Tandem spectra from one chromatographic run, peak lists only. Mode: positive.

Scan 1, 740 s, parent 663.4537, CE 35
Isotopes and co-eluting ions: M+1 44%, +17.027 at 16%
pk 251.0465 40
pk 307.1092 20
pk 327.0777 476
pk 383.1401 634
pk 439.2026 674
pk 495.2348 22
pk 495.2653 1000
pk 551.3278 351
pk 607.3904 396
pk 663.4525 239

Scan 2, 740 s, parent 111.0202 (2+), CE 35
pk 42.0337 328
pk 43.0177 223
pk 55.0540 79
pk 56.0492 26
pk 58.9324 30
pk 68.0491 37
pk 70.0648 265
pk 75.9351 122
pk 79.4975 30
pk 88.5028 1000
pk 91.0054 25
pk 91.0540 28
pk 93.0695 47
pk 93.9456 44
pk 95.0489 24
pk 97.5081 245
pk 100.0108 597
pk 102.9459 21
pk 109.0162 22
pk 116.9615 573
pk 134.9721 163
pk 157.9880 68
pk 178.2824 42
pk 178.2923 82

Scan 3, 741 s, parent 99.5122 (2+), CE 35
pk 41.0258 39
pk 41.0384 31
pk 42.0337 249
pk 43.0177 341
pk 44.0211 22
pk 44.0493 309
pk 50.7260 31
pk 53.0384 42
pk 55.0540 1000
pk 56.0492 168
pk 57.0445 60
pk 57.0571 64
pk 57.0696 25
pk 58.0286 29
pk 58.0523 49
pk 58.0649 149
pk 59.0602 26
pk 70.0648 96
pk 72.0805 464
pk 82.0648 150
pk 83.0852 73
pk 85.0884 21
pk 178.2862 135

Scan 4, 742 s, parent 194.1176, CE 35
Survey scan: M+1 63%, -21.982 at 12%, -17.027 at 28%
pk 41.0385 188
pk 43.0177 357
pk 58.0649 795
pk 60.0442 232
pk 73.0005 86
pk 79.0540 172
pk 91.0539 222
pk 93.0695 420
pk 94.0646 89
pk 97.0845 79
pk 98.0708 93
pk 106.0647 106
pk 107.0489 153
pk 107.0727 195
pk 107.0852 250
pk 108.0804 84
pk 120.0808 102
pk 121.0646 167
pk 121.0882 231
pk 134.0596 784
pk 134.0961 211
pk 135.0439 183
pk 135.1164 355
pk 148.1117 694
pk 149.0955 218
pk 150.0551 110
pk 151.0624 1000
pk 166.0858 502
pk 176.1065 469
pk 179.0937 327
pk 194.1170 854

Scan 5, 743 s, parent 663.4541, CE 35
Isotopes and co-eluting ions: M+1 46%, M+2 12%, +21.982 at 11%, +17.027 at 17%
pk 147.1165 37
pk 251.0462 39
pk 327.0554 22
pk 327.0776 537
pk 383.1113 23
pk 383.1400 724
pk 439.2026 701
pk 495.2222 22
pk 495.2651 1000
pk 551.3279 346
pk 607.3904 345
pk 663.4526 222

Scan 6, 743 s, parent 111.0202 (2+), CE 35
pk 42.0337 201
pk 43.0177 217
pk 55.0540 69
pk 58.9324 26
pk 70.0648 63
pk 75.9351 91
pk 79.4976 78
pk 88.5028 1000
pk 91.0055 24
pk 93.0695 60
pk 93.9456 30
pk 97.5081 90
pk 100.0108 296
pk 102.9459 21
pk 116.9615 469
pk 134.9721 66
pk 178.2851 31

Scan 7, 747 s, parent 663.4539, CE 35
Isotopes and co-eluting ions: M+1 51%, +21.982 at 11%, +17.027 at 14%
pk 147.1166 26
pk 251.0465 44
pk 307.1101 23
pk 327.0776 556
pk 363.1720 21
pk 383.1400 742
pk 439.2025 778
pk 495.2650 1000
pk 551.3276 321
pk 607.3901 317
pk 663.4523 239

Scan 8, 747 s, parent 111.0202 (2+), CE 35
pk 42.0337 259
pk 43.0177 302
pk 43.0540 24
pk 55.0540 91
pk 56.0492 25
pk 58.9323 20
pk 68.0491 35
pk 69.0444 20
pk 70.0648 237
pk 75.9351 75
pk 79.4975 153
pk 88.0039 22
pk 88.5028 1000
pk 91.0055 43
pk 91.0538 26
pk 93.0695 56
pk 93.9456 31
pk 94.0647 23
pk 95.0487 37
pk 96.0677 23
pk 97.5081 53
pk 100.0108 284
pk 116.9615 445
pk 134.9720 55
pk 178.2880 39

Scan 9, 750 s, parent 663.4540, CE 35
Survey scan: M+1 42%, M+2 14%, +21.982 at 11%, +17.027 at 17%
pk 147.1168 33
pk 251.0464 47
pk 307.1086 22
pk 327.0775 556
pk 383.1113 25
pk 383.1399 765
pk 439.1672 21
pk 439.2023 723
pk 495.2228 27
pk 495.2648 1000
pk 551.3270 297
pk 607.3896 365
pk 663.4518 239

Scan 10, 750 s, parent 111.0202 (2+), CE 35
pk 42.0336 272
pk 43.0176 386
pk 43.0540 34
pk 44.0493 20
pk 53.0383 22
pk 55.0176 33
pk 55.0540 145
pk 56.0492 31
pk 58.9323 34
pk 68.0491 41
pk 70.0648 304
pk 75.9350 86
pk 76.9948 21
pk 77.0381 24
pk 79.4975 144
pk 81.0695 21
pk 83.0600 26
pk 83.0852 22
pk 85.9432 22
pk 88.5028 1000
pk 91.0055 53
pk 91.0538 38
pk 93.0695 83
pk 93.9455 37
pk 94.0647 29
pk 95.0487 35
pk 96.0678 29
pk 97.5080 41
pk 100.0107 337
pk 102.9459 27
pk 116.9615 511
pk 134.9720 51
pk 178.2818 31
pk 178.2917 79

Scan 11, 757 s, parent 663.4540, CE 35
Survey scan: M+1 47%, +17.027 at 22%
pk 147.1169 28
pk 251.0464 53
pk 307.1092 30
pk 327.0554 21
pk 327.0776 509
pk 383.1400 689
pk 439.2025 725
pk 495.2221 29
pk 495.2649 1000
pk 551.3275 331
pk 607.3901 368
pk 663.4523 249

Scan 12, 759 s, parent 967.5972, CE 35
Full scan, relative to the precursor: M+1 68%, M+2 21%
pk 109.1009 43
pk 119.0725 43
pk 123.0800 36
pk 127.0351 262
pk 141.0145 35
pk 146.0597 66
pk 148.0754 122
pk 172.0754 35
pk 174.0909 91
pk 186.0911 47
pk 199.0988 72
pk 203.0924 128
pk 209.0772 61
pk 215.0924 41
pk 229.1085 42
pk 271.1546 63
pk 278.1096 117
pk 283.1555 55
pk 326.1353 37
pk 344.1451 276
pk 370.1609 183
pk 405.2155 77
pk 406.2238 51
pk 418.2233 46
pk 425.1777 38
pk 546.2305 238
pk 596.2834 43
pk 599.2320 62
pk 614.2924 383
pk 615.2627 200
pk 632.3026 53
pk 641.2786 41
pk 665.3145 57
pk 683.3250 787
pk 701.3354 1000
pk 967.5954 789

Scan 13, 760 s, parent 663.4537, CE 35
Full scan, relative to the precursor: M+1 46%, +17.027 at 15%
pk 147.1165 31
pk 251.0463 49
pk 307.1086 28
pk 327.0775 644
pk 383.1398 792
pk 439.2023 768
pk 495.2647 1000
pk 551.3273 301
pk 607.3893 315
pk 663.4515 225

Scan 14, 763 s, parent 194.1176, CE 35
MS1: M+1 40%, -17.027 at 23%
pk 41.0385 96
pk 42.0337 73
pk 43.0177 236
pk 53.8978 57
pk 55.0541 68
pk 56.0493 78
pk 58.0649 958
pk 60.0443 123
pk 63.9420 57
pk 79.0540 188
pk 81.0697 100
pk 84.0807 86
pk 91.0539 184
pk 93.0695 368
pk 106.0647 162
pk 107.0488 296
pk 107.0726 158
pk 107.0851 265
pk 120.0804 103
pk 121.0643 177
pk 121.0881 261
pk 122.0961 92
pk 134.0596 479
pk 134.0958 180
pk 135.0436 365
pk 135.1163 209
pk 138.0912 62
pk 148.1116 992
pk 149.0956 139
pk 150.0546 99
pk 150.1590 59
pk 151.0624 743
pk 166.0859 376
pk 176.1066 422
pk 179.0938 190
pk 194.1170 1000

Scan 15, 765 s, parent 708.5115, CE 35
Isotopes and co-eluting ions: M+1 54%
pk 69.0695 35
pk 73.0281 28
pk 81.0697 23
pk 83.0852 30
pk 89.0592 90
pk 95.0850 36
pk 97.0644 32
pk 97.1008 24
pk 101.0593 25
pk 103.0750 31
pk 109.1008 31
pk 123.1164 25
pk 133.0855 37
pk 147.1010 22
pk 267.0154 28
pk 307.1096 23
pk 327.0776 206
pk 383.1117 24
pk 383.1401 547
pk 439.1676 37
pk 439.2027 802
pk 495.2654 1000
pk 551.3282 436
pk 607.3910 262
pk 663.4537 481
pk 708.5112 34

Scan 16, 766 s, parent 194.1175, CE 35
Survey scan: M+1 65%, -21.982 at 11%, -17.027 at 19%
pk 42.0336 78
pk 42.9903 58
pk 43.0176 222
pk 43.0541 53
pk 43.9656 53
pk 49.9604 55
pk 55.0665 50
pk 58.0649 774
pk 58.9928 49
pk 60.0441 140
pk 60.8952 52
pk 79.0540 137
pk 85.0871 55
pk 91.0539 153
pk 93.0695 248
pk 106.0648 157
pk 107.0488 324
pk 107.0726 143
pk 107.0852 228
pk 108.0807 104
pk 121.0644 105
pk 121.0882 249
pk 134.0596 501
pk 134.0961 100
pk 135.0436 309
pk 135.1164 224
pk 138.0908 104
pk 148.1116 1000
pk 149.0959 144
pk 150.0545 105
pk 151.0624 724
pk 166.0857 307
pk 176.1065 488
pk 179.0940 141
pk 180.1364 64
pk 194.1170 887

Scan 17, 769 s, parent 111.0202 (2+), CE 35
pk 42.0337 198
pk 43.0177 461
pk 55.0176 28
pk 55.0540 153
pk 58.9324 22
pk 70.0648 49
pk 75.9351 89
pk 77.0382 28
pk 79.0538 21
pk 79.4976 161
pk 83.0489 33
pk 83.0852 21
pk 88.0041 25
pk 88.5029 1000
pk 91.0055 43
pk 91.0539 40
pk 93.0695 96
pk 93.9456 34
pk 95.0488 43
pk 97.5081 62
pk 100.0108 290
pk 102.9459 21
pk 116.9615 501
pk 134.9721 53
pk 149.6001 31
pk 149.6100 57
pk 149.6203 48
pk 149.6302 27

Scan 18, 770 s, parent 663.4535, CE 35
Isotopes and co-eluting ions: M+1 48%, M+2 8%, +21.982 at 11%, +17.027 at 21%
pk 251.0464 76
pk 307.1095 40
pk 327.0775 571
pk 383.1399 659
pk 439.1677 28
pk 439.2024 756
pk 495.2651 1000
pk 495.3077 28
pk 551.3275 295
pk 607.3898 318
pk 663.4520 260

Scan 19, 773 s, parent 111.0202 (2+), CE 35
pk 42.0337 210
pk 43.0177 461
pk 43.0541 21
pk 55.0176 28
pk 55.0540 147
pk 58.9324 21
pk 67.0539 23
pk 70.0648 90
pk 75.9351 91
pk 77.0383 21
pk 79.4976 165
pk 83.0489 27
pk 83.0601 29
pk 83.0852 23
pk 88.0041 38
pk 88.5029 1000
pk 91.0056 46
pk 91.0539 41
pk 93.0696 107
pk 93.9456 30
pk 95.0488 42
pk 96.0679 23
pk 97.5081 84
pk 100.0109 265
pk 116.9616 502
pk 134.9720 62
pk 178.2859 53

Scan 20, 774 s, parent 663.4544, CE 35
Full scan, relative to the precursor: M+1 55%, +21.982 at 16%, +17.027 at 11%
pk 97.0642 22
pk 109.1009 23
pk 147.1167 31
pk 251.0464 45
pk 307.1082 26
pk 327.0773 532
pk 383.1115 30
pk 383.1397 629
pk 439.1678 38
pk 439.2021 724
pk 439.2383 21
pk 495.2221 21
pk 495.2646 1000
pk 551.3268 356
pk 607.3895 362
pk 663.4518 253

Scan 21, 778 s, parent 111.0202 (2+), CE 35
pk 42.0337 406
pk 58.9324 44
pk 75.9352 172
pk 79.4976 31
pk 85.9434 26
pk 88.5030 1000
pk 91.0055 29
pk 93.9457 48
pk 97.0094 41
pk 97.5083 125
pk 99.5121 21
pk 100.0110 799
pk 102.9461 22
pk 115.9639 77
pk 116.9617 996
pk 117.9695 23
pk 133.9745 27
pk 134.9723 383
pk 157.9884 237

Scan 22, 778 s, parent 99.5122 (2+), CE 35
pk 42.0336 32
pk 43.0177 27
pk 44.0493 194
pk 53.0383 30
pk 55.0540 1000
pk 56.0492 28
pk 57.0570 63
pk 58.0649 44
pk 70.0648 91
pk 72.0805 516
pk 85.0883 40
pk 178.2877 59

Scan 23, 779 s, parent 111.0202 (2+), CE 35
pk 42.0337 323
pk 58.9324 44
pk 75.9351 184
pk 79.4976 75
pk 85.9433 30
pk 88.5029 1000
pk 89.0045 51
pk 97.5082 64
pk 98.9510 35
pk 100.0109 239
pk 116.9616 837
pk 117.9591 23
pk 134.9721 85
pk 157.9881 39

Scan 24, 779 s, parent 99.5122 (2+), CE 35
pk 42.0337 28
pk 43.0177 45
pk 44.0493 200
pk 53.0383 28
pk 55.0540 1000
pk 56.0492 32
pk 57.0570 67
pk 58.0649 39
pk 58.9324 45
pk 70.0649 103
pk 72.0805 534
pk 85.0884 34

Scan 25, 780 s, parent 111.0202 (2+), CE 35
pk 42.0337 416
pk 58.9324 51
pk 75.9351 187
pk 79.4975 29
pk 85.9433 30
pk 88.5029 1000
pk 89.0045 25
pk 93.9456 27
pk 97.0092 28
pk 97.5081 197
pk 100.0108 486
pk 100.5125 21
pk 115.9637 51
pk 116.9616 898
pk 134.9721 202
pk 157.9880 91

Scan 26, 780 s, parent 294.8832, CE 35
pk 48.0751 782
pk 59.0690 838
pk 73.0176 929
pk 109.1364 1000
pk 137.0207 923
pk 165.1248 968

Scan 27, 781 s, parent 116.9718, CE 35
pk 55.0541 429
pk 75.9351 1000
pk 100.1118 733

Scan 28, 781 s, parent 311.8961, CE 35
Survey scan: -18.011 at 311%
pk 55.0541 467
pk 57.0697 1000
pk 58.9059 481
pk 95.0852 806
pk 97.0644 644
pk 97.1010 478
pk 109.0646 693
pk 109.1008 576
pk 111.0801 571
pk 123.0804 747
pk 203.8788 673
pk 236.8229 518

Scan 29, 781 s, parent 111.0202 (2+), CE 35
pk 42.0337 375
pk 58.9325 50
pk 75.9352 214
pk 79.4975 26
pk 85.9434 35
pk 88.5030 1000
pk 89.0046 45
pk 93.9457 32
pk 97.5083 208
pk 100.0110 433
pk 100.5126 21
pk 102.9461 20
pk 116.9617 924
pk 117.9592 28
pk 134.9723 213
pk 157.9884 93

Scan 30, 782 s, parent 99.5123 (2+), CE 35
pk 41.7793 102
pk 42.4707 111
pk 43.0178 180
pk 43.7926 109
pk 44.0493 233
pk 48.0379 108
pk 50.6079 113
pk 50.9310 139
pk 52.9726 113
pk 54.9231 106
pk 55.0177 107
pk 55.0540 1000
pk 57.0572 174
pk 58.9325 244
pk 67.8402 112
pk 70.3930 110
pk 72.0804 704
pk 76.7064 114
pk 84.9755 111
pk 88.3764 113
pk 95.4774 121
pk 108.1269 112
pk 123.5440 116
pk 145.8299 113
pk 178.2836 136
pk 178.2913 172
pk 188.4516 123
pk 190.3303 112

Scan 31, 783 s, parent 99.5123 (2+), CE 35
pk 42.0336 424
pk 43.0177 464
pk 44.0493 231
pk 49.1261 68
pk 55.0540 1000
pk 56.0493 85
pk 57.7283 61
pk 58.0649 101
pk 58.9324 423
pk 59.0602 728
pk 59.9300 146
pk 59.9402 383
pk 60.0441 368
pk 72.0805 594
pk 83.3108 61
pk 86.4919 65
pk 102.0952 69
pk 103.3477 64
pk 117.9694 117
pk 173.4397 66
pk 178.2889 76

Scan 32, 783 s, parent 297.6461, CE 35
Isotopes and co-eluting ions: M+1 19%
pk 57.0697 928
pk 58.0405 412
pk 71.0854 441
pk 81.0696 461
pk 86.0962 1000
pk 88.9695 410
pk 95.0854 473
pk 104.1069 541
pk 189.7807 463

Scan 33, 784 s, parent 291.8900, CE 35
pk 51.1450 689
pk 51.9262 696
pk 54.4199 626
pk 54.4866 616
pk 60.4782 605
pk 66.7905 792
pk 68.5872 630
pk 71.5824 697
pk 76.6292 613
pk 87.2845 718
pk 113.2457 636
pk 148.4260 650
pk 178.2862 1000
pk 237.9419 667

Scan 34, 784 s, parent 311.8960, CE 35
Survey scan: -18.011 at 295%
pk 57.0697 792
pk 58.9704 393
pk 58.9861 391
pk 69.0696 475
pk 81.0697 504
pk 86.0961 1000
pk 89.9596 373
pk 93.0693 416
pk 93.1149 359
pk 95.0852 710
pk 97.0644 701
pk 104.1067 435
pk 109.1008 700
pk 111.0802 413
pk 115.9637 568
pk 123.0800 582
pk 186.9525 361
pk 197.1175 353

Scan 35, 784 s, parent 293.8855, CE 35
pk 50.8384 145
pk 57.9785 155
pk 58.6586 134
pk 59.0308 149
pk 65.3974 141
pk 67.3269 174
pk 82.7431 151
pk 93.6767 159
pk 101.7198 151
pk 115.6515 135
pk 174.7360 156
pk 178.2853 1000
pk 178.2951 317
pk 206.4288 145
pk 209.7269 145

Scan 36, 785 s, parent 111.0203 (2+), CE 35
pk 42.0337 406
pk 58.9324 47
pk 75.9351 171
pk 79.4975 27
pk 85.9432 26
pk 88.5029 828
pk 91.0055 34
pk 93.9456 37
pk 97.0093 22
pk 97.5082 275
pk 100.0109 740
pk 115.9638 39
pk 116.9617 1000
pk 117.9694 28
pk 134.9722 494
pk 152.9828 20
pk 157.9883 259

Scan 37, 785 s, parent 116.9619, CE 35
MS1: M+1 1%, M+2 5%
pk 55.0541 274
pk 70.0649 371
pk 72.0807 485
pk 75.9351 1000
pk 100.1120 357

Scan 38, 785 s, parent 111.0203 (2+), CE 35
pk 42.0337 409
pk 58.9325 43
pk 75.9351 183
pk 79.4975 30
pk 85.9433 30
pk 88.5029 1000
pk 89.0046 32
pk 93.9457 28
pk 97.5082 223
pk 100.0109 479
pk 100.5126 20
pk 115.9638 21
pk 116.9617 890
pk 134.9722 222
pk 157.9882 94
pk 178.2878 31

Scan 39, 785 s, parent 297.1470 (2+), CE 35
pk 66.6561 176
pk 72.9024 182
pk 76.3621 173
pk 85.1009 180
pk 92.8705 177
pk 101.5966 166
pk 104.1066 345
pk 125.6327 169
pk 132.9764 170
pk 141.8997 186
pk 151.9277 152
pk 169.0150 159
pk 178.2894 1000
pk 214.9161 197
pk 218.0673 179
pk 232.9271 221
pk 239.3924 192
pk 240.0993 314
pk 259.0002 305
pk 277.0108 277
pk 315.0274 315
pk 333.0377 250
pk 564.3506 213

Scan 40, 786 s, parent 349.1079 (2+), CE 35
pk 71.0852 94
pk 86.0961 67
pk 95.0851 91
pk 104.1066 73
pk 149.5974 82
pk 149.6070 140
pk 149.6174 145
pk 149.6275 94
pk 198.9770 317
pk 199.4759 1000
pk 199.9757 132
pk 204.4861 76
pk 210.4849 70
pk 210.9838 284
pk 213.4914 229
pk 217.9852 126
pk 218.4839 546
pk 218.9843 90
pk 226.9904 365
pk 227.4893 893
pk 227.9892 263
pk 229.9918 196
pk 238.4983 74
pk 238.9974 254
pk 239.4962 66
pk 276.8711 72
pk 328.0945 295
pk 328.5934 539
pk 329.0934 337
pk 337.0996 75
pk 337.5984 364
pk 338.1001 140
pk 344.9303 124
pk 346.9269 66
pk 349.1064 278
pk 376.8866 86

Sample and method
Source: Homo sapiens
Acquired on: Thermo Orbitrap Fusion Lumos Tribrid
Material: bone marrow serum
Treatment: CD19 CAR T cell therapy
Time: day 28 after CAR T infusion
Method: reversed-phase positive
Clinical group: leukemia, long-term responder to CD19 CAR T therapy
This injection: outcome: Long-term responders
Project: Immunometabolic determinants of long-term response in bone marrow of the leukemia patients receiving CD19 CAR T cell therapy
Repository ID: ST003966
